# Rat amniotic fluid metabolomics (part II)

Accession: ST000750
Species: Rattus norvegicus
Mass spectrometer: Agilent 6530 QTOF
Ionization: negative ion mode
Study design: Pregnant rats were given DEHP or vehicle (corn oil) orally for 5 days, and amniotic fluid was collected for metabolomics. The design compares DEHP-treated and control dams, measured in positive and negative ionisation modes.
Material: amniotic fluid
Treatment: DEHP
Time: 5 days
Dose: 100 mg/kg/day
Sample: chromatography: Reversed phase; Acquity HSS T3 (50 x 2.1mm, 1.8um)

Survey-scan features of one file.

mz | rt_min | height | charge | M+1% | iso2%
614.234 | 19.89 | 1.5e3 | 1 | 41 | 40
640.181 | 19.89 | 1.0e3 | - | - | -
604.203 | 19.90 | 2.5e3 | 1 | 46 | 70
625.262 | 19.91 | 9.5e2 | - | - | -
134.864 | 19.92 | 2.1e3 | - | - | -
134.892 | 19.94 | 3.3e3 | - | - | -
243.198 | 19.94 | 1.1e3 | - | - | -
267.848 | 19.94 | 9.2e2 | - | - | -
435.269 | 19.95 | 9.2e2 | - | - | -
146.932 | 19.98 | 1.3e3 | - | - | -
215.868 | 19.99 | 1.4e3 | - | - | -
316.947 | 19.99 | 1.1e3 | - | - | -
207.930 | 19.99 | 1.1e3 | - | - | -
243.890 | 19.99 | 9.5e2 | - | - | -
132.943 | 20.00 | 1.3e3 | - | - | -
152.979 | 20.00 | 9.5e2 | - | - | -
267.851 | 20.01 | 1.1e3 | - | - | -
508.872 | 20.02 | 9.5e2 | - | - | -
294.886 | 20.03 | 9.3e2 | - | - | -
215.870 | 20.04 | 1.5e3 | - | - | -
225.064 | 20.04 | 1.0e3 | - | - | -
233.862 | 20.06 | 1.7e3 | - | - | -
443.170 | 20.07 | 1.3e3 | - | - | -
247.170 | 20.08 | 1.8e3 | - | - | -
235.858 | 20.09 | 1.3e3 | - | - | -
277.147 | 20.10 | 3.5e3 | - | - | -
275.166 | 20.10 | 2.2e3 | - | - | -
293.176 | 20.10 | 2.1e3 | - | - | -
279.867 | 20.11 | 1.6e3 | - | - | -
165.896 | 20.12 | 1.0e3 | - | - | -
779.364 | 20.13 | 2.9e3 | 1 | 56 | -
769.335 | 20.13 | 2.3e3 | 1 | 46 | 43
498.289 | 20.13 | 1.9e3 | - | - | -
269.839 | 20.15 | 1.3e3 | - | - | -
154.991 | 20.15 | 1.2e3 | - | - | -
279.870 | 20.15 | 1.2e3 | - | - | -
219.847 | 20.16 | 1.4e3 | - | - | -
229.180 | 20.19 | 1.0e3 | - | - | -
300.902 | 20.19 | 1.3e3 | - | - | -
146.929 | 20.19 | 1.0e3 | - | - | -
238.077 | 20.22 | 1.1e3 | - | - | -
269.839 | 20.22 | 1.1e3 | - | - | -
377.269 | 20.22 | 1.0e3 | - | - | -
279.866 | 20.24 | 1.5e3 | - | - | -
146.933 | 20.24 | 1.4e3 | - | - | -
132.942 | 20.24 | 1.3e3 | - | - | -
128.951 | 20.24 | 1.3e3 | - | - | -
154.988 | 20.24 | 9.6e2 | - | - | -
382.205 | 20.26 | 1.8e3 | - | - | -
190.928 | 20.29 | 1.6e3 | - | - | -
378.915 | 20.29 | 1.6e3 | - | - | -
329.850 | 20.29 | 1.0e3 | - | - | -
152.979 | 20.29 | 9.8e2 | - | - | -
301.180 | 20.33 | 1.2e3 | - | - | -
232.915 | 20.34 | 1.8e3 | - | - | -
175.959 | 20.35 | 1.1e3 | - | - | -
255.822 | 20.39 | 1.4e3 | - | - | -
957.968 | 20.39 | 1.4e3 | - | - | -
217.866 | 20.39 | 1.2e3 | - | - | -
192.928 | 20.39 | 1.2e3 | - | - | -
165.894 | 20.39 | 9.8e2 | - | - | -
281.125 | 20.39 | 9.4e2 | - | - | -
279.197 | 20.40 | 1.0e3 | - | - | -
528.178 | 20.42 | 1.1e3 | - | - | -
407.280 | 20.44 | 1.2e3 | - | - | -
280.622 | 20.45 | 1.9e3 | - | - | -
215.870 | 20.47 | 1.4e3 | - | - | -
288.619 | 20.47 | 9.3e2 | - | - | -
154.986 | 20.48 | 1.2e3 | - | - | -
280.625 | 20.49 | 1.7e3 | - | - | -
136.893 | 20.49 | 1.6e3 | - | - | -
257.820 | 20.49 | 1.3e3 | - | - | -
243.196 | 20.50 | 2.0e3 | - | - | -
265.853 | 20.50 | 1.2e3 | - | - | -
238.077 | 20.50 | 1.0e3 | - | - | -
121.905 | 20.50 | 9.1e2 | - | - | -
134.893 | 20.51 | 2.7e3 | - | - | -
269.840 | 20.52 | 1.4e3 | - | - | -
361.201 | 20.53 | 2.1e3 | 1 | 31 | -
184.913 | 20.53 | 9.5e2 | - | - | -
377.272 | 20.54 | 1.3e3 | - | - | -
280.620 | 20.54 | 1.6e3 | - | - | -
329.851 | 20.57 | 9.4e2 | - | - | -
368.889 | 20.58 | 9.4e2 | - | - | -
134.892 | 20.59 | 3.1e3 | - | - | -
267.849 | 20.59 | 1.0e3 | - | - | -
288.620 | 20.59 | 1.3e3 | 2 | 25 | -
187.874 | 20.61 | 1.0e3 | - | - | -
271.836 | 20.61 | 9.4e2 | - | - | -
255.821 | 20.62 | 1.2e3 | - | - | -
225.066 | 20.62 | 1.1e3 | - | - | -
134.864 | 20.63 | 2.1e3 | - | - | -
293.179 | 20.64 | 2.9e3 | - | - | -
280.622 | 20.64 | 1.6e3 | - | - | -
281.864 | 20.66 | 1.2e3 | - | - | -
217.866 | 20.67 | 1.0e3 | - | - | -
304.914 | 20.68 | 2.9e3 | - | - | -
136.890 | 20.69 | 1.5e3 | - | - | -
294.885 | 20.70 | 9.9e2 | - | - | -
956.976 | 20.70 | 9.1e2 | - | - | -
146.932 | 20.71 | 1.7e3 | - | - | -
224.062 | 20.72 | 1.6e3 | - | - | -
132.941 | 20.72 | 1.3e3 | - | - | -
271.835 | 20.73 | 1.1e3 | - | - | -
92.928 | 20.73 | 1.1e3 | - | - | -
232.915 | 20.74 | 2.1e3 | - | - | -
132.938 | 20.74 | 1.3e3 | - | - | -
184.914 | 20.74 | 9.6e2 | - | - | -
315.252 | 20.75 | 1.5e3 | - | - | -
233.862 | 20.78 | 1.6e3 | - | - | -
154.974 | 20.78 | 1.1e3 | - | - | -
243.891 | 20.79 | 9.8e2 | - | - | -
104.954 | 20.80 | 1.4e3 | - | - | -
316.947 | 20.81 | 1.0e3 | - | - | -
238.931 | 20.82 | 1.0e3 | - | - | -
134.889 | 20.84 | 3.7e3 | - | - | -
399.253 | 20.89 | 2.4e3 | 1 | 30 | -
300.901 | 20.89 | 1.3e3 | - | - | -
279.614 | 20.89 | 9.5e2 | - | - | -
128.951 | 20.90 | 1.5e3 | - | - | -
172.868 | 20.90 | 1.1e3 | - | - | -
221.843 | 20.93 | 1.1e3 | - | - | -
102.956 | 20.94 | 3.8e3 | - | - | -
279.867 | 20.94 | 1.5e3 | - | - | -
705.328 | 20.94 | 2.4e3 | 1 | 49 | -
695.299 | 20.94 | 1.5e3 | 1 | 43 | 42
243.195 | 20.94 | 1.3e3 | - | - | -
586.345 | 20.95 | 9.1e2 | 1 | 44 | -
225.064 | 20.97 | 1.1e3 | - | - | -
243.888 | 20.97 | 9.4e2 | - | - | -
372.901 | 20.99 | 1.7e3 | - | - | -
376.225 | 21.01 | 1.3e3 | - | - | -
244.967 | 21.01 | 9.8e2 | - | - | -
294.885 | 21.01 | 9.2e2 | - | - | -
154.990 | 21.03 | 1.1e3 | - | - | -
315.252 | 21.07 | 1.0e3 | - | - | -
243.890 | 21.07 | 9.8e2 | - | - | -
246.886 | 21.08 | 9.8e2 | - | - | -
238.077 | 21.09 | 1.2e3 | - | - | -
176.957 | 21.10 | 9.6e2 | - | - | -
250.144 | 21.11 | 3.5e3 | 1 | 28 | -
211.917 | 21.11 | 1.3e3 | - | - | -
503.255 | 21.11 | 1.0e3 | - | - | -
134.893 | 21.13 | 3.5e3 | - | - | -
215.870 | 21.13 | 1.4e3 | - | - | -
269.212 | 21.14 | 2.9e3 | 1 | 22 | -
134.890 | 21.18 | 4.0e3 | - | - | -
217.865 | 21.18 | 1.0e3 | - | - | -
246.889 | 21.18 | 9.8e2 | - | - | -
280.622 | 21.19 | 1.5e3 | - | - | -
285.206 | 21.19 | 1.2e3 | - | - | -
315.254 | 21.19 | 3.8e3 | 1 | 23 | -
225.064 | 21.20 | 9.5e2 | - | - | -
187.875 | 21.22 | 1.0e3 | - | - | -
378.275 | 21.24 | 1.1e3 | - | - | -
257.820 | 21.24 | 1.1e3 | - | - | -
310.930 | 21.28 | 3.0e3 | 1 | 12 | -
243.892 | 21.28 | 9.3e2 | - | - | -
135.897 | 21.31 | 1.2e3 | - | - | -
502.269 | 21.32 | 1.2e3 | - | - | -
246.891 | 21.32 | 9.1e2 | - | - | -
446.904 | 21.34 | 9.6e2 | - | - | -
146.931 | 21.35 | 1.6e3 | - | - | -
219.845 | 21.37 | 1.0e3 | - | - | -
378.918 | 21.38 | 1.9e3 | - | - | -
339.214 | 21.38 | 1.4e3 | 1 | 31 | -
536.302 | 21.39 | 1.0e3 | - | - | -
257.211 | 21.41 | 1.3e3 | - | - | -
257.820 | 21.41 | 9.6e2 | - | - | -
547.292 | 21.42 | 1.3e3 | 1 | 36 | -
266.151 | 21.43 | 2.2e3 | - | - | -
508.874 | 21.44 | 1.3e3 | - | - | -
265.853 | 21.44 | 9.8e2 | - | - | -
276.160 | 21.45 | 1.5e3 | - | - | -
267.151 | 21.45 | 1.2e3 | - | - | -
445.254 | 21.45 | 1.0e3 | - | - | -
333.135 | 21.45 | 9.9e2 | - | - | -
225.065 | 21.46 | 1.1e3 | - | - | -
276.158 | 21.46 | 1.0e3 | - | - | -
190.927 | 21.47 | 1.7e3 | - | - | -
224.061 | 21.47 | 1.0e3 | - | - | -
279.612 | 21.47 | 1.0e3 | - | - | -
294.881 | 21.48 | 9.5e2 | - | - | -
269.212 | 21.49 | 2.5e3 | 1 | 21 | -
146.931 | 21.49 | 1.6e3 | - | - | -
368.888 | 21.49 | 1.1e3 | - | - | -
243.197 | 21.50 | 1.7e3 | - | - | -
295.225 | 21.51 | 3.0e3 | 1 | 22 | -
372.901 | 21.51 | 1.7e3 | - | - | -
295.228 | 21.52 | 2.6e3 | 1 | 24 | -
154.997 | 21.52 | 1.1e3 | - | - | -
238.931 | 21.53 | 1.1e3 | - | - | -
294.885 | 21.54 | 1.0e3 | - | - | -
246.888 | 21.54 | 1.2e3 | - | - | -
233.861 | 21.55 | 1.7e3 | - | - | -
269.840 | 21.55 | 1.4e3 | - | - | -
146.928 | 21.56 | 2.0e3 | - | - | -
570.252 | 21.56 | 1.4e3 | - | - | -
211.917 | 21.56 | 9.9e2 | - | - | -
580.287 | 21.57 | 4.1e3 | 1 | 32 | -
